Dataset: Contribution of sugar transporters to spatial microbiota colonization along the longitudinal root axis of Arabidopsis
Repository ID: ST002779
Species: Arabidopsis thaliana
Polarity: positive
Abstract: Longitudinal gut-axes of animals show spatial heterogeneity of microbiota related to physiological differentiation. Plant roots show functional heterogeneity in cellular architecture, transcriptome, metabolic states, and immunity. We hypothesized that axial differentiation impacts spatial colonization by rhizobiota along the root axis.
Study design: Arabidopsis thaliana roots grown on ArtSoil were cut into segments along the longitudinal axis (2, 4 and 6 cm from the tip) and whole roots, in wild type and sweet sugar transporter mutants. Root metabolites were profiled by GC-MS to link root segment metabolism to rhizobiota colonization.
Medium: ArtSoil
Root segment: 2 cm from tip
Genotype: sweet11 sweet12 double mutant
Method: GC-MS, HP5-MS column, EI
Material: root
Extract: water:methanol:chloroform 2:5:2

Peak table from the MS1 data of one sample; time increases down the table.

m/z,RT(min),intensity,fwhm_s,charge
88.9,22.88,2.0e3,12,-
249.9,22.88,1.4e3,3,-
401.0,22.88,1.3e4,2,1
265.0,22.88,1.0e4,3,1
205.0,22.88,6.8e3,2,-
339.0,22.88,5.5e3,2,1
131.0,22.88,5.3e3,3,-
399.0,22.88,5.1e3,2,1
145.0,22.88,4.9e3,2,-
417.0,22.88,4.0e3,2,1
475.0,22.88,3.9e3,2,1
460.9,22.88,3.6e3,2,1
353.1,22.88,2.9e3,2,-
578.2,22.88,1.9e3,2,-
487.1,22.88,1.7e3,2,-
323.0,22.88,1.7e3,2,-
203.0,22.88,1.5e3,3,-
414.0,22.88,1.4e3,2,-
415.1,22.88,1.3e4,2,1
279.1,22.88,7.7e3,2,-
325.0,22.88,7.6e3,2,1
403.0,22.88,4.6e3,2,-
206.1,22.88,3.7e3,1,-
384.9,22.88,2.0e3,2,1
443.1,22.88,1.9e3,2,-
579.1,22.88,1.5e3,2,-
155.0,22.88,1.5e3,3,-
491.0,22.88,1.4e3,2,1
473.1,22.88,1.4e3,2,-
505.2,22.89,1.2e4,2,1
489.1,22.89,3.9e3,2,1
280.1,22.89,3.6e3,2,-
577.2,22.89,2.9e3,2,-
458.9,22.89,2.1e3,2,-
535.0,22.89,1.9e3,2,-
235.0,22.89,1.8e3,3,-
285.0,22.89,1.5e3,3,-
477.0,22.89,1.5e3,3,1
154.0,22.89,1.5e3,10,-
251.0,22.89,3.1e3,4,-
157.9,22.93,1.5e3,11,-
158.0,22.99,1.5e3,17,-
297.1,23.06,5.1e3,2,1
111.0,23.06,1.9e3,18,-
204.0,23.13,1.8e3,31,-
297.0,23.20,1.5e3,2,-
89.0,23.22,2.0e3,33,-
156.0,23.31,2.5e3,25,-
121.0,23.32,2.9e3,3,-
93.0,23.32,1.7e3,5,-
129.0,23.32,7.2e3,2,-
343.2,23.32,5.6e3,3,-
95.1,23.32,3.5e3,3,-
109.1,23.32,2.7e3,3,-
159.0,23.32,2.4e3,3,-
344.2,23.32,2.4e3,3,1
120.0,23.32,1.7e3,4,-
143.0,23.32,1.6e3,3,-
158.0,23.32,1.5e3,9,-
146.1,23.32,1.4e3,1,-
367.3,23.33,3.0e3,2,1
107.0,23.33,2.1e3,3,-
382.4,23.33,5.0e3,2,1
145.1,23.33,3.1e3,3,-
472.4,23.33,2.2e3,2,-
130.0,23.33,1.7e3,3,-
96.9,23.33,4.0e3,63,-
257.1,23.33,1.7e3,3,-
173.1,23.33,1.5e3,2,-
157.0,23.33,1.5e3,5,-
111.0,23.34,2.0e3,23,-
66.0,23.34,1.8e3,95,-
221.1,23.38,9.7e3,2,1
295.1,23.39,4.8e3,2,1
369.1,23.39,3.2e3,2,-
370.0,23.39,1.4e3,3,-
239.0,23.42,2.4e3,8,-
156.0,23.42,2.1e3,3,-
158.0,23.51,1.9e3,8,-
81.0,23.52,3.8e3,4,-
119.9,23.52,1.6e3,4,-
83.1,23.52,6.9e3,3,-
145.0,23.52,2.7e3,3,-
157.0,23.52,2.1e3,4,-
143.0,23.52,1.8e3,3,-
211.0,23.52,1.7e3,29,1
256.0,23.52,1.7e3,3,-
129.0,23.52,5.3e3,2,-
484.4,23.52,2.3e3,2,1
107.0,23.52,1.9e3,3,-
379.3,23.52,1.5e3,2,1
213.0,23.52,1.5e3,2,-
351.3,23.52,1.4e3,2,1
84.0,23.52,1.4e3,3,-
159.0,23.52,2.9e3,3,-
93.0,23.52,2.0e3,3,-
139.1,23.52,1.8e3,4,-
395.3,23.52,1.4e3,2,1
394.3,23.53,3.2e3,2,-
224.0,23.70,2.2e3,3,-
399.0,23.70,3.2e3,2,-
266.0,23.70,2.8e3,4,-
417.0,23.70,2.6e3,3,-
340.0,23.70,1.8e3,2,-
354.0,23.70,1.5e3,2,-
265.0,23.70,7.0e3,3,-
328.0,23.70,3.6e3,4,-
219.0,23.70,2.0e3,3,-
267.0,23.71,1.3e4,3,-
325.0,23.71,4.8e3,3,-
268.0,23.71,4.4e3,3,-
145.0,23.71,3.7e3,3,-
280.1,23.71,2.9e3,3,-
460.9,23.71,2.2e3,2,1
413.0,23.71,2.2e3,3,-
325.9,23.71,1.8e3,3,-
400.0,23.71,1.5e3,2,-
415.1,23.71,8.8e3,3,1
401.0,23.71,8.5e3,2,1
505.2,23.71,8.1e3,2,1
279.0,23.71,5.3e3,2,-
205.0,23.71,5.1e3,3,-
371.1,23.71,4.0e3,3,1
339.0,23.71,4.0e3,3,-
403.0,23.71,3.3e3,3,1
475.0,23.71,2.7e3,2,1
489.1,23.71,2.7e3,3,1
577.2,23.71,2.6e3,2,1
353.0,23.71,2.0e3,2,-
535.0,23.71,1.7e3,2,-
370.1,23.71,5.9e3,3,-
156.0,23.71,2.1e3,19,-
235.0,23.71,1.6e3,2,1
206.1,23.72,3.0e3,1,-
97.0,23.79,2.8e3,2,-
174.1,23.92,1.9e3,2,-
218.0,23.92,1.6e3,4,-
119.0,23.92,1.1e4,3,-
105.0,23.92,7.5e3,3,-
120.1,23.92,6.1e3,2,-
123.1,23.92,4.4e3,2,-
134.0,23.92,4.3e3,3,-
155.1,23.92,3.6e3,2,-
136.0,23.92,2.7e3,2,-
197.0,23.92,2.5e3,5,-
259.2,23.92,2.3e3,2,1
151.0,23.92,2.2e3,3,-
261.2,23.92,1.9e3,2,-
110.0,23.92,1.8e3,3,-
164.0,23.92,1.7e3,5,-
165.9,23.92,1.5e3,8,-
486.5,23.92,1.2e4,2,1
95.1,23.92,1.1e4,2,-
135.1,23.92,9.4e3,3,-
161.1,23.92,8.4e3,2,-
159.1,23.92,8.0e3,2,-
163.0,23.92,7.6e3,3,-
93.0,23.92,6.6e3,2,-
160.1,23.92,6.3e3,2,-
71.1,23.92,6.2e3,3,-
130.1,23.92,5.6e3,2,-
83.1,23.92,4.4e3,3,-
111.1,23.92,4.2e3,3,-
67.1,23.92,4.0e3,3,-
203.1,23.92,3.8e3,3,-
215.1,23.92,3.6e3,2,-
157.1,23.92,2.9e3,3,-
132.0,23.92,2.8e3,3,-
162.1,23.92,2.8e3,2,-
108.1,23.92,2.8e3,2,-
156.0,23.92,2.7e3,7,-
99.0,23.92,2.7e3,2,-
171.1,23.92,2.7e3,2,-
303.2,23.92,2.5e3,2,-
247.1,23.92,2.3e3,2,-
177.9,23.92,1.9e3,86,-
118.0,23.92,1.9e3,3,-
169.1,23.92,1.8e3,2,-
82.0,23.92,1.8e3,8,-
139.1,23.92,1.6e3,3,-
219.1,23.92,1.6e3,3,-
141.0,23.92,1.5e3,3,-
92.0,23.92,1.5e3,2,-
172.1,23.92,1.5e3,2,-
274.2,23.92,1.5e3,2,-
113.0,23.92,1.5e3,3,-
228.1,23.92,1.4e3,2,-
381.4,23.93,1.2e4,2,1
255.1,23.93,1.1e4,3,1
145.1,23.93,1.1e4,2,-
121.1,23.93,1.1e4,2,-
81.1,23.93,9.0e3,2,-
107.1,23.93,8.9e3,2,-
356.3,23.93,8.5e3,2,-
131.0,23.93,7.9e3,3,-
109.1,23.93,7.3e3,2,-
275.2,23.93,6.9e3,2,1
91.0,23.93,6.1e3,3,-
217.1,23.93,5.9e3,3,-
143.1,23.93,5.9e3,2,-
97.0,23.93,5.7e3,4,-
213.2,23.93,5.7e3,2,-
85.1,23.93,5.6e3,3,1
329.1,23.93,4.7e3,4,1
189.1,23.93,3.8e3,3,-
175.1,23.93,3.7e3,2,-
146.1,23.93,3.5e3,3,-
125.1,23.93,3.2e3,3,-
137.1,23.93,3.1e3,3,-
199.1,23.93,2.8e3,2,-
201.1,23.93,2.6e3,2,-
106.0,23.93,2.5e3,2,-
144.1,23.93,2.4e3,2,-
229.1,23.93,2.1e3,2,-
185.1,23.93,2.1e3,3,-
214.1,23.93,2.0e3,2,-
89.0,23.93,1.9e3,33,-
354.3,23.93,1.9e3,2,-
287.2,23.93,1.8e3,2,-
154.0,23.93,1.7e3,6,-
273.2,23.93,1.6e3,2,-
368.3,23.93,1.5e3,2,-
241.1,23.93,1.4e3,3,-
173.1,23.93,5.3e3,2,-
117.0,23.93,4.3e3,3,-
471.4,23.93,3.7e3,2,1
158.0,23.93,3.0e3,3,-
245.2,23.93,2.4e3,2,-
187.1,23.93,2.1e3,2,-
94.0,23.93,1.9e3,2,-
181.0,23.93,1.8e3,3,-
231.1,23.93,1.6e3,2,-
196.0,23.93,1.5e3,2,-
227.1,23.93,1.5e3,2,-
122.1,23.93,2.2e3,2,-
150.0,23.93,1.5e3,4,-
165.1,24.06,2.4e3,2,-
133.9,24.18,1.9e3,3,-
431.0,24.37,1.8e3,9,-
295.1,24.37,6.8e3,4,1
370.1,24.37,1.7e3,3,-
355.1,24.38,8.3e3,11,-
429.1,24.38,5.4e3,10,1
369.1,24.38,3.9e3,3,-
357.0,24.38,2.4e3,10,-
356.0,24.38,3.5e3,11,-
415.0,24.38,1.7e3,11,-
503.1,24.43,1.9e3,9,-
157.9,24.45,1.5e3,17,-
96.9,24.47,3.3e3,7,-
87.0,24.48,1.6e3,78,-
96.9,24.62,3.5e3,13,-
489.1,24.67,1.5e3,3,-
505.1,24.67,5.0e3,3,-
343.0,24.67,4.4e3,5,1
353.0,24.67,1.9e3,3,-
326.0,24.67,1.5e3,3,-
369.1,24.68,1.0e4,3,-
265.0,24.68,6.3e3,4,-
401.0,24.68,5.2e3,3,1
205.0,24.68,3.6e3,4,-
371.1,24.68,2.8e3,3,1
145.0,24.68,2.3e3,3,-
280.0,24.68,2.1e3,4,-
417.0,24.68,2.0e3,3,1
125.0,24.68,1.6e3,16,-
219.0,24.68,1.6e3,3,-
413.0,24.68,1.5e3,3,-
267.0,24.68,1.0e4,4,-
342.0,24.68,6.2e3,4,-
268.0,24.68,3.5e3,5,-
279.0,24.68,3.4e3,3,-
339.0,24.68,3.0e3,3,-
266.0,24.68,2.3e3,6,-
461.0,24.68,1.8e3,2,1
503.1,24.68,1.3e4,3,1
415.0,24.68,6.5e3,3,1
370.1,24.68,4.3e3,3,-
325.0,24.68,3.7e3,4,-
403.0,24.68,2.3e3,4,-
506.1,24.68,1.9e3,3,1
433.1,24.68,1.6e3,3,1
475.0,24.68,1.5e3,3,-
359.0,24.68,1.5e3,3,-
399.0,24.69,2.3e3,4,-
156.0,24.69,2.0e3,17,-
224.0,24.69,1.6e3,3,-
111.0,24.69,1.6e3,18,-
85.0,24.70,1.6e3,9,-
95.0,24.74,1.7e3,93,-
204.0,24.77,2.5e3,5,-
96.9,24.87,3.6e3,10,-
83.0,24.87,1.8e3,28,-
125.0,24.90,1.4e3,8,-
158.0,24.91,1.5e3,23,-
96.9,25.01,3.2e3,13,-
125.9,25.03,1.7e3,8,-
66.0,25.10,1.6e3,28,-
96.9,25.20,3.3e3,4,-
96.9,25.26,3.0e3,5,-
96.9,25.32,3.2e3,8,-
82.0,25.34,1.4e3,9,-
158.0,25.44,1.4e3,8,-
96.9,25.47,3.0e3,1,-
87.0,25.48,1.5e3,15,-
66.0,25.50,1.4e3,16,-
96.9,25.53,3.0e3,14,-
295.1,25.58,3.5e3,4,-
369.1,25.59,2.4e3,3,1
222.0,25.60,1.9e3,4,-
82.0,25.64,1.4e3,63,-
87.0,25.67,1.7e3,16,-
96.9,25.75,2.9e3,5,-
417.0,25.83,1.4e3,4,-
328.0,25.83,2.5e3,39,-
280.0,25.84,1.5e3,4,-
133.9,25.84,2.2e3,114,-
219.0,25.84,1.4e3,4,-
341.0,25.85,1.3e4,4,1
415.0,25.85,4.7e3,4,1
205.0,25.85,2.6e3,7,-
353.0,25.85,1.4e3,3,-
503.2,25.85,8.7e3,4,-
369.1,25.85,7.9e3,3,-
431.1,25.85,7.1e3,4,1
401.0,25.85,4.1e3,4,1
505.1,25.85,3.3e3,4,1
325.0,25.85,2.6e3,5,-
504.1,25.85,4.8e3,3,-
370.1,25.85,3.4e3,3,-
279.0,25.85,2.9e3,4,-
339.0,25.85,2.4e3,4,1
145.0,25.85,2.0e3,4,-
371.1,25.85,1.9e3,3,-
399.0,25.85,1.6e3,3,-
298.0,25.85,1.4e3,3,-
475.0,25.85,1.4e3,3,-
358.0,25.86,2.1e3,4,-
402.9,25.86,1.9e3,6,-
96.9,25.87,2.8e3,6,-
88.9,25.88,1.8e3,167,-
316.2,25.93,5.9e3,3,-
175.1,25.95,3.4e3,4,-
156.0,25.98,2.0e3,17,-
157.0,26.06,1.4e3,2,-
156.0,26.11,2.0e3,14,-
95.1,26.13,1.5e3,8,-
96.9,26.18,3.2e3,13,-
97.0,26.21,2.4e3,1,-
95.1,26.26,1.4e3,3,-
96.9,26.33,3.3e3,7,-
397.3,26.38,1.9e3,24,-
156.9,26.41,1.4e3,6,-
87.0,26.46,1.8e3,43,-
95.1,26.47,1.6e3,16,-
96.9,26.59,3.4e3,23,-
183.1,26.68,1.5e3,4,-
95.1,26.69,1.4e3,11,-
96.9,26.80,3.0e3,5,-
82.0,26.81,1.5e3,14,-
